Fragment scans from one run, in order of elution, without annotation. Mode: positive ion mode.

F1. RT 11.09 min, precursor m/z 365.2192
50.029(5)
55.062(100)
55.083(9)
60.970(11)
60.980(7)
75.975(5)
79.002(11)
83.057(36)
83.069(12)
91.065(66)
91.073(30)
91.087(11)
91.094(6)
105.078(10)
105.086(5)
152.145(31)
152.155(17)
152.170(5)
240.241(43)
240.271(5)
242.729(12)
300.062(5)

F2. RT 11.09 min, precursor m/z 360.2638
53.046(12)
55.062(49)
57.042(10)
65.048(13)
67.063(100)
68.035(13)
69.041(29)
69.078(17)
71.021(50)
71.058(11)
79.064(73)
81.043(36)
81.080(20)
82.050(14)
83.093(12)
91.062(60)
93.079(70)
93.089(21)
95.094(21)
105.079(92)
105.097(13)
107.059(17)
109.073(17)
117.080(29)
119.093(16)
129.078(11)
131.096(18)
145.111(14)

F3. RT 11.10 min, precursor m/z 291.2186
55.061(21)
55.070(11)
69.078(39)
69.087(16)
69.098(3)
79.062(25)
79.074(5)
81.080(18)
91.063(100)
91.089(12)
91.106(5)
91.115(4)
93.077(27)
94.052(5)
95.097(22)
95.114(5)
101.875(6)
105.078(13)
105.091(5)
113.155(6)
119.093(10)
119.101(4)
143.095(22)
143.117(3)

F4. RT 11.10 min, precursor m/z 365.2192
67.063(69)
67.087(7)
208.014(100)
208.030(41)
208.040(23)
208.050(9)
208.060(6)
208.091(4)
215.166(18)
248.020(22)
248.041(6)

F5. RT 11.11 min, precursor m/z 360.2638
53.046(13)
55.025(61)
55.062(58)
57.041(38)
67.063(89)
67.068(27)
67.077(13)
68.035(18)
69.077(29)
77.048(54)
79.063(70)
81.078(42)
83.058(27)
83.094(17)
85.075(26)
91.063(54)
93.079(100)
93.086(22)
93.097(13)
95.061(23)
95.095(36)
105.079(49)
109.112(13)
116.071(14)
118.086(21)
118.095(11)
119.095(62)
145.110(40)

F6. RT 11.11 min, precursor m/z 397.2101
95.057(100)
95.084(10)
95.099(5)
115.087(35)
115.095(20)
137.180(29)
193.768(15)
196.905(36)

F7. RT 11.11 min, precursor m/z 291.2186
55.063(38)
55.069(17)
67.063(20)
67.069(8)
69.041(27)
69.057(7)
71.057(54)
71.066(27)
71.076(9)
77.045(35)
77.054(12)
77.062(8)
79.064(30)
83.095(68)
83.103(32)
91.060(58)
91.079(8)
93.080(100)
93.098(26)
93.105(14)
93.112(15)
93.123(6)
129.078(19)
130.909(26)
130.920(14)
153.995(13)
225.802(15)
225.812(8)

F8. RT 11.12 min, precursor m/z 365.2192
79.062(100)
79.071(48)
79.079(16)
81.078(20)
81.087(6)
89.977(9)
105.058(100)
105.077(22)
105.086(12)
105.094(5)
105.102(4)
132.033(21)
132.056(5)
144.960(14)
144.974(6)
149.979(13)
279.238(10)
279.250(3)
298.350(18)
298.363(11)

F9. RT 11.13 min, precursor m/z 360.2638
55.062(76)
57.041(9)
66.056(6)
67.062(36)
69.042(12)
69.078(8)
77.047(29)
79.063(100)
79.070(21)
79.088(7)
81.042(12)
81.051(6)
81.078(42)
83.058(22)
91.063(59)
93.079(36)
93.087(10)
95.059(17)
95.094(15)
105.079(24)
109.110(15)
119.095(10)
128.071(6)
129.078(17)
131.095(11)
132.068(7)
141.078(6)
145.112(8)

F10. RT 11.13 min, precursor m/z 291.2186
69.079(45)
69.085(29)
69.102(4)
77.048(21)
77.066(4)
79.063(25)
91.063(100)
91.082(13)
91.088(9)
91.105(3)
116.071(25)
133.109(16)
145.075(8)
145.086(4)
155.094(25)
155.107(12)
197.139(9)
197.153(5)

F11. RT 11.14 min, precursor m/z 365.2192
55.074(77)
81.079(22)
81.094(4)
93.040(52)
93.066(5)
95.058(100)
95.084(11)
95.093(6)
95.101(7)
95.110(4)
95.118(6)
119.096(64)
133.919(23)
133.929(13)
207.109(40)
207.133(9)
207.150(3)
310.116(14)

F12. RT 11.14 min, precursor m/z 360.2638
51.032(11)
55.062(62)
57.042(28)
67.063(76)
69.043(14)
69.079(16)
70.049(9)
71.057(10)
71.094(11)
77.047(39)
79.064(46)
79.071(10)
81.079(33)
83.058(11)
91.063(100)
91.072(15)
91.090(7)
93.078(38)
95.057(10)
95.096(11)
97.112(10)
105.079(30)
105.089(7)
107.096(15)
119.096(24)
121.076(7)
129.079(11)
131.092(11)

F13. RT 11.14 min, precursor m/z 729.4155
62.989(19)
62.997(6)
78.986(9)
89.979(32)
89.989(12)
89.998(5)
131.014(7)
132.174(5)
159.047(14)
159.060(8)
217.085(6)
229.091(100)
229.109(15)
229.125(13)
229.141(4)
243.106(5)
283.139(28)
283.161(8)
283.248(4)
323.174(5)
353.185(7)
387.189(19)
387.214(5)
501.836(4)

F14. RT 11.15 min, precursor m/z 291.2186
55.063(100)
55.069(25)
55.076(15)
67.063(99)
67.070(13)
67.079(13)
69.078(26)
79.064(44)
79.081(8)
83.029(7)
91.064(78)
91.074(19)
91.081(14)
93.081(48)
93.091(20)
95.096(47)
107.059(59)
107.067(34)
109.076(24)
109.086(13)
115.063(23)
115.074(12)
117.079(16)
117.095(5)
205.110(23)
205.120(12)
281.970(8)
281.982(5)

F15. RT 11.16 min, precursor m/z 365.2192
77.046(61)
77.057(24)
81.078(76)
81.102(9)
93.040(100)
93.058(15)
93.072(6)
118.050(90)
118.072(11)
118.084(8)
135.846(10)
135.859(4)
181.896(16)
229.789(13)
229.804(8)
229.820(5)
248.730(5)

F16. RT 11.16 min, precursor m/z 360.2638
55.027(43)
55.062(90)
57.041(11)
67.063(100)
67.071(21)
69.042(44)
69.048(13)
71.022(9)
71.057(16)
77.047(54)
79.064(23)
80.070(20)
81.042(22)
81.078(41)
82.049(16)
85.038(12)
91.063(78)
93.079(48)
93.086(11)
103.063(14)
105.079(60)
105.086(11)
115.064(18)
119.095(30)
121.074(16)
131.097(11)
133.109(15)
157.112(13)

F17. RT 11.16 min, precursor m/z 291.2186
53.045(4)
55.062(17)
57.041(8)
57.048(4)
67.062(4)
69.078(19)
69.085(11)
69.090(6)
71.057(10)
77.046(39)
77.063(7)
91.063(100)
91.083(6)
91.088(6)
91.105(4)
91.121(3)
105.077(13)
105.097(4)
107.058(24)
107.077(4)
109.072(12)
119.095(17)
119.103(8)
128.071(6)
165.079(6)
165.089(4)
179.090(9)
179.104(3)

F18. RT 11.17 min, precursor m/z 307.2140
55.062(28)
55.069(14)
67.061(32)
67.065(10)
69.042(25)
69.048(7)
77.048(59)
77.056(15)
83.056(36)
91.063(39)
91.070(12)
105.079(100)
105.098(22)
105.109(12)
107.058(59)
107.096(70)
107.106(37)
107.116(14)
107.123(9)
121.073(72)
121.096(11)
123.091(37)
123.111(8)
128.071(25)
133.110(23)
204.061(17)
204.074(7)
303.864(10)

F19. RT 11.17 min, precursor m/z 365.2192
53.008(100)
53.013(49)
53.028(9)
53.034(6)
79.063(28)
79.079(4)
83.919(37)
83.928(12)
83.939(5)
93.046(67)
93.058(24)
119.095(48)
119.113(10)

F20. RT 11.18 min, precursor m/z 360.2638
55.063(81)
55.069(11)
55.077(13)
65.047(8)
67.063(41)
68.033(7)
69.043(20)
77.048(17)
79.063(100)
81.079(18)
83.059(9)
83.094(6)
85.074(10)
87.053(8)
91.063(41)
93.080(28)
94.088(6)
95.060(8)
105.080(17)
107.096(8)
115.064(11)
117.081(8)
119.096(8)
128.074(11)
132.066(9)
133.110(7)
156.103(7)
168.106(9)

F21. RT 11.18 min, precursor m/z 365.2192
55.024(47)
55.030(18)
67.063(29)
67.071(14)
83.056(100)
83.066(42)
123.894(10)
190.817(11)
264.910(24)
264.928(10)

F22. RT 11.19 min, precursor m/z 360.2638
53.047(16)
55.025(18)
55.063(58)
55.069(13)
57.043(8)
67.063(23)
69.041(13)
69.077(19)
71.057(43)
71.062(9)
77.047(20)
79.063(100)
79.080(14)
79.087(7)
81.078(26)
83.095(14)
91.064(33)
93.079(27)
95.058(11)
95.095(14)
95.104(7)
105.080(27)
107.094(12)
107.103(7)
119.095(13)
125.103(16)
129.079(15)
133.108(11)

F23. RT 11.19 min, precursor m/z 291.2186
53.045(61)
53.065(8)
55.062(100)
55.083(11)
69.079(51)
77.045(18)
77.056(7)
79.065(13)
79.073(6)
81.079(59)
81.110(4)
91.063(57)
91.070(12)
91.082(7)
104.073(10)
105.079(19)
115.065(5)
116.071(44)
116.093(7)
128.071(30)
128.094(5)
131.097(10)
141.081(39)
141.093(20)
141.104(10)
141.114(6)
143.097(20)
145.113(28)

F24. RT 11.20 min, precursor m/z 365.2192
55.064(100)
55.079(19)
55.084(8)
76.885(6)
91.067(23)
91.077(8)
118.051(13)
198.831(23)
198.847(7)
294.015(11)
294.030(6)

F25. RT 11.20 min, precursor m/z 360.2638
55.065(100)
57.044(62)
57.051(9)
57.059(9)
67.065(40)
67.072(12)
68.072(9)
69.045(57)
69.053(8)
69.080(9)
71.061(13)
71.066(12)
77.051(48)
77.058(12)
79.067(21)
80.073(12)
81.047(7)
81.082(34)
91.067(74)
91.077(11)
93.083(36)
95.099(27)
103.069(13)
105.085(33)
109.080(15)
109.116(13)
131.102(9)
147.133(16)

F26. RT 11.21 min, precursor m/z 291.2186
55.029(58)
55.048(8)
55.065(16)
65.050(15)
67.933(13)
69.045(12)
79.067(87)
79.073(37)
79.086(14)
79.094(7)
81.047(30)
81.059(9)
81.082(100)
81.090(15)
91.066(52)
91.085(8)
93.083(25)
105.086(18)
105.096(8)
107.100(36)
116.074(8)
117.082(65)
117.090(24)
117.104(7)
143.100(9)
154.096(33)
154.111(12)
181.120(27)

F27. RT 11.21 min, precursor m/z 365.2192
55.062(64)
55.067(36)
55.075(9)
79.919(14)
79.924(11)
79.931(5)
81.077(21)
81.089(5)
91.908(7)
93.041(30)
93.058(5)
118.048(58)
118.057(19)
118.076(5)
129.082(39)
129.092(20)
129.108(5)
129.143(6)
159.053(100)
159.087(17)
159.110(7)
159.118(8)
159.128(6)
161.108(43)
220.050(7)
274.160(11)
298.364(9)
336.073(6)

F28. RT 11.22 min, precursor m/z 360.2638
55.025(26)
55.062(74)
55.069(19)
57.042(54)
57.048(18)
67.063(56)
67.070(18)
69.042(75)
69.050(17)
71.059(12)
77.048(47)
79.063(87)
79.069(13)
80.072(15)
81.079(100)
81.089(14)
83.057(12)
91.064(65)
91.071(14)
93.080(16)
95.097(21)
97.038(13)
97.111(12)
105.081(33)
105.089(12)
117.079(11)
133.076(16)
156.104(12)

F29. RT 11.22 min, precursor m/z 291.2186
53.046(11)
55.063(100)
55.068(14)
55.076(16)
55.083(10)
57.043(53)
57.057(9)
67.064(28)
67.079(8)
71.059(27)
71.067(12)
79.064(39)
79.079(7)
82.056(9)
91.063(51)
91.070(27)
91.082(8)
91.091(5)
95.058(67)
95.093(8)
95.100(8)
105.080(57)
107.094(27)
107.101(12)
117.080(14)
118.050(11)
199.159(24)
199.183(5)

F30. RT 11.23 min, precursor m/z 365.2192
57.042(100)
57.055(25)
57.063(13)
57.068(8)
57.075(6)
57.089(4)
69.078(61)
69.086(28)
69.096(10)
69.101(6)
118.046(26)
118.064(4)
121.112(27)
239.797(4)
257.197(40)
257.213(17)
257.237(4)
282.188(3)

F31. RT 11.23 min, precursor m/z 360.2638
55.026(24)
55.062(71)
55.078(10)
65.045(24)
67.062(100)
67.077(15)
67.084(9)
69.042(37)
69.078(19)
71.057(55)
77.047(18)
79.063(81)
81.080(11)
85.073(12)
87.052(11)
91.063(78)
93.077(37)
93.085(21)
95.058(52)
97.110(37)
105.079(22)
109.076(13)
115.063(10)
117.078(22)
119.095(20)
121.071(9)
129.081(21)
129.093(9)

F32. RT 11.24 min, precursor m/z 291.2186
53.047(13)
55.025(35)
55.031(22)
55.062(51)
55.071(9)
55.078(9)
57.042(8)
67.063(44)
67.069(22)
67.077(7)
71.059(8)
77.049(18)
77.060(6)
79.063(45)
79.071(9)
79.079(12)
91.063(100)
91.072(33)
91.081(17)
93.077(9)
95.093(12)
97.115(22)
117.081(12)
121.076(32)
121.084(16)
121.098(5)
147.125(31)
157.110(26)

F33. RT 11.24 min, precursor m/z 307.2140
53.047(90)
53.054(46)
53.080(7)
55.062(34)
55.067(16)
57.041(70)
57.049(35)
57.055(16)
57.060(12)
65.048(100)
65.075(10)
77.047(39)
77.055(18)
79.063(57)
79.074(18)
91.064(53)
91.073(28)
91.081(12)
91.089(7)
95.094(19)
95.103(7)
98.129(7)
109.111(82)
109.139(8)
131.095(48)
131.103(20)
142.863(14)
169.063(13)

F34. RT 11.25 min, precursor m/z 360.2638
55.026(15)
55.062(100)
55.073(15)
57.042(49)
65.047(16)
67.063(56)
69.042(78)
69.078(75)
71.058(19)
79.063(81)
79.072(15)
81.043(13)
81.080(33)
81.087(14)
91.063(88)
91.069(30)
93.080(32)
95.058(13)
95.094(52)
95.103(15)
97.074(31)
107.058(18)
107.094(37)
117.081(21)
119.094(35)
131.096(21)
131.104(13)
143.093(12)

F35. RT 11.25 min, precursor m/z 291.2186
55.061(17)
57.042(35)
57.051(15)
57.057(7)
67.062(100)
67.078(16)
67.089(5)
69.077(24)
79.062(64)
79.069(25)
79.078(8)
79.083(5)
81.043(34)
81.061(8)
91.063(40)
91.070(14)
92.071(15)
105.081(10)
117.080(9)
130.087(8)
132.066(11)
132.076(7)
143.093(27)
143.101(14)
153.078(17)
161.141(8)
165.080(30)
165.091(18)

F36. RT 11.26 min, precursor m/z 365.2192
81.079(100)
81.089(30)
81.100(14)
81.107(6)
93.030(25)
93.039(9)
168.940(6)
211.255(26)
233.292(19)
247.138(63)
247.168(9)
252.279(11)
290.945(9)
294.883(9)
294.903(8)
335.805(16)
335.817(11)
337.910(60)
337.952(5)

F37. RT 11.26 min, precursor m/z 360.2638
55.063(50)
57.041(66)
57.049(17)
65.048(12)
67.063(100)
67.072(14)
69.079(18)
71.058(12)
77.048(14)
78.056(10)
79.063(98)
79.071(14)
81.044(24)
81.079(25)
83.059(12)
91.063(31)
92.067(11)
93.043(17)
93.080(34)
93.086(13)
95.095(39)
95.105(13)
103.064(11)
105.080(30)
119.096(14)
121.110(11)
131.097(18)
131.106(9)

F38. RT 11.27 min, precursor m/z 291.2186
53.047(78)
53.053(22)
53.059(13)
55.061(96)
55.075(26)
57.042(47)
57.052(17)
67.063(29)
83.095(48)
91.064(73)
93.081(37)
93.090(21)
97.076(12)
105.080(66)
105.090(33)
105.099(11)
107.059(45)
116.072(38)
119.094(48)
128.072(62)
128.099(10)
131.096(86)
131.106(17)
131.118(13)
141.081(100)
141.104(20)
149.107(47)
234.893(11)

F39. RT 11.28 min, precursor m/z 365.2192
57.041(53)
57.057(10)
69.042(100)
71.889(12)
83.060(93)
83.068(52)
83.077(25)
212.166(11)
252.942(55)
252.955(26)
351.409(33)
351.428(14)

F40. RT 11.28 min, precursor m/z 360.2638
55.026(26)
55.062(44)
57.041(64)
57.047(9)
67.064(14)
69.042(30)
69.048(9)
69.077(10)
73.037(18)
77.047(60)
79.063(84)
79.070(21)
81.043(28)
81.080(42)
91.064(100)
91.071(25)
91.081(15)
93.079(64)
93.098(11)
95.059(13)
97.074(14)
107.098(17)
111.091(14)
131.095(22)
131.104(11)
137.107(10)
142.087(18)
155.094(9)

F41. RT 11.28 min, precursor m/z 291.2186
55.025(91)
55.031(48)
55.048(12)
55.061(57)
55.069(30)
55.075(12)
67.064(36)
69.078(100)
69.085(21)
69.102(5)
79.063(97)
79.081(16)
79.088(10)
79.095(4)
79.111(4)
91.064(37)
91.072(21)
91.081(8)
91.090(4)
93.080(12)
133.076(36)
133.103(5)
135.091(41)
135.122(4)
141.081(33)
141.090(17)
142.088(35)
142.115(4)

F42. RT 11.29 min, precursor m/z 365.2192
55.063(13)
55.070(6)
57.042(100)
57.047(40)
57.057(14)
57.063(8)
65.047(48)
65.064(8)
65.072(4)
71.021(60)
71.037(12)
71.042(7)
71.057(6)
83.095(19)
83.104(7)
170.168(3)
191.853(12)
191.866(5)
203.047(17)
203.072(3)
217.081(6)
311.247(8)

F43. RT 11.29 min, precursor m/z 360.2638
55.025(25)
55.063(53)
55.071(9)
57.041(74)
67.063(60)
67.078(8)
69.074(26)
71.022(24)
71.058(43)
77.049(43)
79.063(80)
81.043(52)
81.053(10)
81.058(8)
81.079(70)
81.096(13)
83.094(31)
91.064(100)
93.079(55)
95.058(32)
95.094(46)
99.091(25)
103.064(12)
109.110(18)
111.054(10)
119.094(14)
119.102(8)
121.075(15)

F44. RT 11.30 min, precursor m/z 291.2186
55.064(90)
55.070(36)
55.077(15)
55.085(7)
67.063(100)
67.072(53)
67.087(9)
79.063(36)
79.071(15)
83.058(46)
83.066(17)
91.058(23)
91.065(51)
93.081(28)
105.079(50)
107.057(97)
107.083(13)
107.096(44)
107.108(23)
107.118(10)
115.065(45)
115.073(20)
115.086(8)
123.093(44)
123.101(23)
123.114(8)
218.952(5)
249.053(12)

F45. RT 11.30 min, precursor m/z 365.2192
55.061(23)
55.074(5)
57.043(100)
57.068(9)
57.075(8)
57.082(4)
57.087(6)
76.976(5)
79.063(48)
79.073(18)
79.080(11)
81.042(15)
81.052(5)
83.059(30)
83.065(16)
83.076(6)
83.085(3)
157.917(8)
157.933(3)
207.112(21)
207.139(5)
260.193(13)
260.214(4)
327.232(6)

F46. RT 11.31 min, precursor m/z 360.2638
55.026(16)
55.062(52)
55.070(16)
57.041(100)
67.062(45)
69.041(13)
69.079(24)
77.047(23)
77.055(11)
79.062(65)
79.071(13)
81.078(45)
83.058(28)
87.053(23)
91.063(92)
91.071(15)
92.070(19)
93.079(48)
93.085(16)
97.072(16)
105.079(44)
105.087(15)
107.095(17)
109.113(11)
117.081(15)
135.090(18)
153.080(13)
166.089(23)

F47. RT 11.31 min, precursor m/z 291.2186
55.062(26)
55.069(6)
67.062(100)
67.068(20)
67.075(16)
67.086(5)
67.092(4)
67.097(3)
79.062(28)
79.069(12)
79.082(4)
81.078(7)
91.062(20)
95.058(34)
95.078(6)
95.094(23)
95.113(4)
107.058(18)
107.068(7)
107.081(3)
117.079(18)
142.085(25)

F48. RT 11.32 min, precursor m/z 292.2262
55.026(30)
55.063(20)
55.070(9)
65.046(100)
65.061(23)
65.067(14)
65.073(14)
65.080(9)
65.094(9)
67.063(70)
67.080(17)
67.088(8)
68.066(92)
68.081(16)
68.087(10)
85.073(53)
85.082(20)
91.063(68)
91.071(9)
91.083(11)
94.083(79)
94.103(14)
94.110(8)
107.057(44)
109.074(22)
131.095(25)
131.103(7)
133.076(8)

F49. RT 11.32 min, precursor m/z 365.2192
57.042(44)
57.057(8)
57.064(5)
64.886(6)
77.048(79)
77.063(18)
77.075(8)
77.086(4)
77.097(4)
81.077(100)
81.095(22)
81.104(8)
98.079(41)
98.086(25)
98.100(4)
98.110(3)
195.123(23)
195.137(10)
195.146(7)
195.158(3)
207.105(47)
207.131(10)
207.143(5)
248.085(4)
318.258(18)
328.206(9)
328.218(8)

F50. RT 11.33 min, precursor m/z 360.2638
55.062(100)
55.076(15)
57.041(54)
65.047(25)
67.063(78)
69.041(31)
71.022(20)
72.910(21)
77.047(68)
77.056(11)
79.062(77)
79.070(15)
79.080(12)
81.041(49)
81.048(21)
81.078(49)
91.062(66)
91.072(22)
93.078(35)
93.086(13)
95.021(14)
95.094(16)
97.037(19)
105.078(68)
105.086(17)
119.096(34)
149.106(22)
163.118(11)

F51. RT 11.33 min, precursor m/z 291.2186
55.026(12)
55.061(29)
57.042(26)
67.063(25)
69.076(15)
77.047(56)
77.057(8)
79.062(48)
79.080(7)
81.078(100)
81.105(8)
91.062(7)
95.094(38)
95.102(13)
95.111(8)
105.078(27)
107.059(37)
116.070(14)
117.077(17)
128.072(11)
129.077(24)
129.087(12)
130.087(31)
143.094(7)
147.088(14)
147.100(7)
149.103(10)
167.092(36)

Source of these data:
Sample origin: Euphorbia pithyusa ssp. cupanii
Acquired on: 6520 Quadrupole Time-of-Flight LC/MS
Preparation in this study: Extract of aerial parts and chromatographic fractions analysed by untargeted LC-MS/MS on an Agilent 6520 Q-TOF.
Run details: material: aerial parts
Title: Euphorbia pithyusa ssp. cupanii (plant) extract and fractions
MassIVE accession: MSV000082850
